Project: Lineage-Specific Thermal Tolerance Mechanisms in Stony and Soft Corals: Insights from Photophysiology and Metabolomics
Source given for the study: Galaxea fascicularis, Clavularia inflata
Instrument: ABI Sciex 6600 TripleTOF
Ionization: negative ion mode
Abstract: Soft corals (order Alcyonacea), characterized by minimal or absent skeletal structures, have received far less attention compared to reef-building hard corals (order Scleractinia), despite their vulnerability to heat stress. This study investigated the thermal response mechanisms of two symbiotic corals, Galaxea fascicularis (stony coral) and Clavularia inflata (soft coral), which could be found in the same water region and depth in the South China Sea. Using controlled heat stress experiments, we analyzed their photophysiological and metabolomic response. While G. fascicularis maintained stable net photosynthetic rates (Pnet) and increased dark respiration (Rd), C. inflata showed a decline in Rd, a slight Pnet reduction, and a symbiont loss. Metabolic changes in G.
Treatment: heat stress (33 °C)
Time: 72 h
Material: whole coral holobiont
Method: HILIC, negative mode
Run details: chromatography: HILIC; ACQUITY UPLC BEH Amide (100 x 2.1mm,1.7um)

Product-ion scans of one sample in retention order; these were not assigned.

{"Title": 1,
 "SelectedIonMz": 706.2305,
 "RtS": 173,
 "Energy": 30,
 "peakList": [[144.867, 100], [475.162, 7], [532.016, 6], [611.192, 8], [620.266, 49], [620.376, 7], [656.245, 83], [656.277, 3]]}

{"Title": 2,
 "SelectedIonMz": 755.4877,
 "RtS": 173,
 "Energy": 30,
 "peakList": [[614.451, 100], [676.450, 12], [717.395, 10], [717.435, 86], [717.462, 40], [719.395, 19], [719.413, 6], [719.438, 72], [755.481, 13]]}

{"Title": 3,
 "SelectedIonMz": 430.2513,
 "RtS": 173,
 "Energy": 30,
 "peakList": [[74.025, 4], [104.033, 7], [130.088, 27], [211.141, 5], [229.157, 4], [242.189, 11], [242.203, 4], [254.189, 27], [272.186, 6], [281.218, 4], [343.229, 17], [356.252, 12], [368.223, 3], [368.259, 25], [386.263, 9], [400.242, 100], [400.276, 5], [430.251, 42]]}

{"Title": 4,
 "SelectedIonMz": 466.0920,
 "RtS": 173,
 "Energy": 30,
 "peakList": [[94.028, 12], [112.040, 4], [126.001, 6], [130.086, 5], [140.014, 6], [168.011, 5], [180.012, 6], [195.022, 4], [196.031, 11], [198.040, 5], [219.028, 10], [219.078, 16], [226.070, 5], [228.031, 6], [252.965, 4], [275.046, 7], [279.042, 5], [279.097, 13], [335.073, 5], [344.072, 8], [353.082, 6], [368.249, 9], [400.240, 28], [405.280, 8], [428.275, 6], [430.255, 100], [430.276, 4], [430.335, 9]]}

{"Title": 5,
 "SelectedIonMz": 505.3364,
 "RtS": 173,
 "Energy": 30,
 "peakList": [[78.958, 2], [152.996, 4], [181.034, 1], [237.065, 2], [267.263, 4], [403.264, 5], [421.269, 3], [505.338, 100]]}

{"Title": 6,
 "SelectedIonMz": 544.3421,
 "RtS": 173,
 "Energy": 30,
 "peakList": [[258.100, 4], [492.344, 65], [494.356, 100]]}

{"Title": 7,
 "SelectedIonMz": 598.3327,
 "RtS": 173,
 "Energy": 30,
 "peakList": [[218.103, 9], [236.110, 3], [283.242, 27], [327.233, 100], [328.236, 8], [329.242, 16], [546.343, 58], [548.347, 14]]}

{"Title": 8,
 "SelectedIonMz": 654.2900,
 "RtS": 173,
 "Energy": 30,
 "peakList": [[92.927, 100], [130.889, 7], [146.864, 4], [236.098, 3], [546.335, 7], [604.273, 28], [604.298, 17], [604.330, 7], [618.145, 7], [618.186, 17], [618.206, 3]]}

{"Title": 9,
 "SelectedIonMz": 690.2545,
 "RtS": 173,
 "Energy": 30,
 "peakList": [[128.891, 21], [604.285, 100], [640.258, 8]]}

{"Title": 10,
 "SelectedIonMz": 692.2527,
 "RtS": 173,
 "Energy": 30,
 "peakList": [[130.889, 40], [597.205, 6], [604.290, 100], [606.282, 90], [642.261, 7]]}

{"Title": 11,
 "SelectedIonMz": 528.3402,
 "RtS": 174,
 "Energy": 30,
 "peakList": [[134.072, 14], [134.080, 4], [253.222, 4], [260.020, 4], [321.172, 4], [331.260, 100], [349.275, 42], [464.320, 16], [478.328, 14], [492.290, 17]]}

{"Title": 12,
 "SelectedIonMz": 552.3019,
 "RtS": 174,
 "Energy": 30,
 "peakList": [[218.103, 5], [242.082, 10], [277.211, 19], [283.264, 68], [327.233, 17], [349.260, 8], [349.276, 11], [384.474, 5], [478.318, 4], [502.269, 6], [502.371, 100]]}

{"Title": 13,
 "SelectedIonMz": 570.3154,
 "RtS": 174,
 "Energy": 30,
 "peakList": [[257.223, 6], [301.217, 100], [520.326, 26]]}

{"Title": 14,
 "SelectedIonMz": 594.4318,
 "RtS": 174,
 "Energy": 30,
 "peakList": [[130.890, 11], [218.101, 14], [257.224, 25], [301.213, 100], [475.277, 13], [520.320, 4], [520.342, 13], [520.374, 13], [548.309, 9]]}

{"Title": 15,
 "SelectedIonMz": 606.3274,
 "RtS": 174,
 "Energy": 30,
 "peakList": [[301.213, 9], [327.231, 3], [329.245, 4], [331.264, 80], [520.323, 8], [556.341, 100]]}

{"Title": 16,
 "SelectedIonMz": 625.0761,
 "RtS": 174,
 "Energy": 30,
 "peakList": [[112.040, 6], [142.972, 85], [208.025, 73], [220.940, 18], [222.008, 27], [303.975, 21], [326.025, 11], [348.993, 100], [356.982, 22], [365.975, 51], [392.003, 12], [409.997, 36], [418.233, 12], [423.016, 12], [435.987, 31], [482.029, 98], [539.284, 28], [556.348, 42]]}

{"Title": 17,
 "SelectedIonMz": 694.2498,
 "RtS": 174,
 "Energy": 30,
 "peakList": [[130.891, 5], [132.886, 21], [552.316, 4], [604.291, 28], [606.287, 100], [608.255, 10], [608.294, 26], [644.262, 16], [658.204, 6], [658.502, 8]]}

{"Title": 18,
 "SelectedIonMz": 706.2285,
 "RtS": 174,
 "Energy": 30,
 "peakList": [[144.869, 100], [300.960, 3], [310.027, 7], [620.260, 44], [620.284, 11], [656.248, 100]]}

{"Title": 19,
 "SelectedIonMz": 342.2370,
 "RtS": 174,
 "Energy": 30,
 "peakList": [[130.090, 36], [197.963, 59], [225.159, 32], [298.257, 100]]}

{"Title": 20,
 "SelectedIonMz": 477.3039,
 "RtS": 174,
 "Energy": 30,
 "peakList": [[78.959, 1], [152.998, 4], [173.053, 1], [181.042, 2], [227.208, 2], [237.054, 1], [237.072, 5], [239.230, 1], [284.235, 2], [375.218, 3], [375.239, 2], [393.230, 1], [393.238, 5], [411.175, 3], [439.222, 2], [441.302, 14], [441.328, 2], [477.310, 100]]}

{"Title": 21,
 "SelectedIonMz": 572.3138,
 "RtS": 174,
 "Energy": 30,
 "peakList": [[218.104, 6], [236.112, 4], [257.232, 4], [301.216, 100], [302.224, 6], [303.223, 11], [303.237, 6], [480.306, 4], [520.321, 24], [522.329, 5], [522.397, 4], [536.258, 10], [572.316, 3]]}

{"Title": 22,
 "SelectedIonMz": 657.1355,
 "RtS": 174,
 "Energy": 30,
 "peakList": [[140.011, 16], [546.152, 17], [547.157, 30], [577.168, 23], [621.159, 45], [657.136, 100]]}

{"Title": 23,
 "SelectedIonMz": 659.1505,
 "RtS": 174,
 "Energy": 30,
 "peakList": [[503.174, 4], [505.184, 10], [519.167, 8], [521.183, 7], [535.200, 5], [545.144, 1], [546.156, 1], [547.161, 7], [564.164, 10], [565.174, 2], [577.169, 1], [579.184, 9], [591.150, 3], [595.183, 1], [621.160, 3], [623.176, 28], [657.492, 4], [659.154, 100]]}

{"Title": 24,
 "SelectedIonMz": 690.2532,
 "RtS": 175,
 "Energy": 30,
 "peakList": [[128.891, 18], [604.289, 100], [640.254, 6], [671.507, 7]]}

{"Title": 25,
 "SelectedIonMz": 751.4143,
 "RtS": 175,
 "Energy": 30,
 "peakList": [[715.443, 100], [751.422, 38]]}

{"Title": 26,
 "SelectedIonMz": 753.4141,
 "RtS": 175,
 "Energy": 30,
 "peakList": [[715.412, 10], [715.447, 34], [717.442, 100], [753.416, 67]]}

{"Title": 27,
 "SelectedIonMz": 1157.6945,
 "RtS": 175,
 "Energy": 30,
 "peakList": [[546.341, 23], [596.334, 100], [1107.700, 5], [1157.695, 20]]}

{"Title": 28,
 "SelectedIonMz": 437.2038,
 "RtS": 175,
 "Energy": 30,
 "peakList": [[78.959, 47], [108.044, 34], [140.008, 56], [141.024, 12], [142.063, 20], [148.076, 52], [196.031, 100], [197.040, 24], [208.121, 81], [229.963, 26], [239.126, 11], [239.232, 21], [239.245, 11], [240.240, 53], [244.093, 27], [248.979, 11], [250.973, 16], [251.116, 32], [276.119, 82], [276.150, 11], [291.150, 93], [335.176, 93], [359.174, 52], [361.169, 19], [375.201, 13], [376.240, 82], [393.217, 78], [437.197, 60]]}

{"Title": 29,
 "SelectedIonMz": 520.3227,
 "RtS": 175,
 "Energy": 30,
 "peakList": [[87.974, 10], [180.021, 12], [195.987, 9], [197.980, 3], [218.108, 32], [257.224, 42], [257.250, 14], [301.214, 100], [462.299, 86], [462.326, 9], [464.312, 14], [468.337, 19], [484.302, 5]]}

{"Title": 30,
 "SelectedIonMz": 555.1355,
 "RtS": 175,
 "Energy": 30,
 "peakList": [[99.046, 7], [142.052, 20], [143.034, 37], [147.992, 5], [148.008, 36], [223.038, 17], [242.066, 100], [255.240, 7], [256.239, 14], [269.080, 78], [280.233, 19], [283.262, 22], [284.262, 32], [309.129, 4], [481.294, 51], [503.351, 5], [503.387, 62]]}

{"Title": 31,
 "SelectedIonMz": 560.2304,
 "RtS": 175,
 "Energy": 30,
 "peakList": [[283.261, 7], [499.184, 3], [508.345, 18], [510.344, 4], [522.259, 61], [524.259, 100]]}

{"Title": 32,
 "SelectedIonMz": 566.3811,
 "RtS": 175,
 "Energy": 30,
 "peakList": [[224.060, 3], [486.277, 5], [492.345, 100], [524.273, 4]]}

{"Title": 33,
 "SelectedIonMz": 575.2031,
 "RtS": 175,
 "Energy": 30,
 "peakList": [[124.041, 10], [156.065, 61], [168.040, 30], [218.103, 5], [249.087, 5], [303.222, 48], [304.240, 21], [306.247, 5], [309.130, 38], [414.146, 66], [492.329, 14], [523.360, 70], [537.206, 7], [537.241, 57], [539.227, 21], [539.246, 100], [539.276, 21], [575.201, 22]]}

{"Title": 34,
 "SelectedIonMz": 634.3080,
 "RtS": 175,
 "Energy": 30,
 "peakList": [[283.242, 10], [327.233, 60], [546.343, 100], [548.354, 12]]}

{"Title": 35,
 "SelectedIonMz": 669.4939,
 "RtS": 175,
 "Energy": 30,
 "peakList": [[327.237, 1], [419.159, 1], [546.330, 1], [546.347, 1], [548.331, 1], [548.360, 1], [581.264, 1], [669.498, 100]]}

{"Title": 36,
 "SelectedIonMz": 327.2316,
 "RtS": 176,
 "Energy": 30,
 "peakList": [[107.048, 10], [122.075, 100], [127.981, 14], [156.014, 12], [166.056, 4], [166.067, 20], [175.088, 17]]}

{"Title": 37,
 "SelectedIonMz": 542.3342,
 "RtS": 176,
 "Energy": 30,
 "peakList": [[490.330, 4], [492.347, 100]]}

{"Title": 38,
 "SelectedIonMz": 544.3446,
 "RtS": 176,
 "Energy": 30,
 "peakList": [[492.344, 69], [494.358, 100]]}

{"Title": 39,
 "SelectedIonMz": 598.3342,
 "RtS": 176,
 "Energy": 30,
 "peakList": [[218.103, 13], [236.113, 5], [283.242, 27], [327.233, 100], [328.235, 7], [329.242, 20], [501.282, 5], [546.344, 84], [548.350, 22]]}

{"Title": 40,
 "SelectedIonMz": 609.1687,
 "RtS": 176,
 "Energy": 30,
 "peakList": [[119.034, 7], [149.047, 7], [179.056, 13], [218.102, 7], [283.239, 26], [305.099, 15], [327.227, 62], [329.246, 14], [394.100, 7], [413.154, 27], [465.161, 8], [484.144, 100], [484.185, 12], [485.174, 11], [501.290, 8], [521.310, 8], [521.337, 7], [523.341, 10], [530.174, 8], [530.186, 19], [533.170, 7], [546.329, 20], [546.350, 40], [548.355, 35], [555.194, 14], [557.344, 14], [559.341, 9], [609.170, 7]]}

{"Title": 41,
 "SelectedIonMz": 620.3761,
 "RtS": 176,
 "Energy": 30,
 "peakList": [[59.014, 5], [218.104, 12], [229.192, 3], [236.111, 3], [283.241, 24], [327.231, 100], [546.345, 99]]}

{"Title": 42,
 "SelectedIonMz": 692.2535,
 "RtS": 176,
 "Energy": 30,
 "peakList": [[128.895, 4], [130.888, 42], [546.357, 5], [604.288, 100], [604.371, 5], [606.283, 69], [642.245, 4], [642.276, 8], [656.201, 6]]}

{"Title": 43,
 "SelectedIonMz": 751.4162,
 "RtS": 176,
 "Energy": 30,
 "peakList": [[715.444, 100], [751.426, 27]]}

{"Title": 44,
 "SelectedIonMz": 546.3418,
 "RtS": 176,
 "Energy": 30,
 "peakList": [[218.103, 43], [236.113, 9], [283.241, 39], [327.231, 100], [494.356, 44], [546.340, 30]]}

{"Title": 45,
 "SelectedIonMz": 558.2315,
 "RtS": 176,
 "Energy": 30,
 "peakList": [[197.958, 3], [283.263, 30], [508.340, 34], [520.242, 3], [522.259, 100]]}

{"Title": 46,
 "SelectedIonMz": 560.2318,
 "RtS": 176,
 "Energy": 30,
 "peakList": [[199.955, 6], [283.263, 18], [474.340, 4], [508.340, 17], [522.258, 56], [524.256, 100]]}

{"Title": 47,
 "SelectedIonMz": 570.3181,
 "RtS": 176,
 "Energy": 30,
 "peakList": [[218.104, 4], [257.227, 14], [301.217, 100], [520.327, 35]]}

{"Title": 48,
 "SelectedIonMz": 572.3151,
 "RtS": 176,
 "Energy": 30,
 "peakList": [[218.100, 4], [257.225, 7], [258.227, 3], [301.216, 100], [302.216, 4], [303.221, 7], [520.321, 23], [522.339, 8], [522.391, 3], [536.226, 6]]}

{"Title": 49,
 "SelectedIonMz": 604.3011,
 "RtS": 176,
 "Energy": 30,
 "peakList": [[224.067, 4], [229.194, 3], [242.082, 3], [283.238, 29], [305.240, 3], [327.230, 68], [328.237, 5], [329.242, 42], [552.308, 100], [552.362, 3], [552.421, 4], [554.324, 62], [554.385, 4]]}

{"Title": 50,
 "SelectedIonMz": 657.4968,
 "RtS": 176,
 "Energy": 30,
 "peakList": [[140.012, 1], [657.499, 100]]}

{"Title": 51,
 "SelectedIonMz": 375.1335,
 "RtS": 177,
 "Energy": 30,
 "peakList": [[88.045, 17], [94.032, 53], [188.077, 100]]}
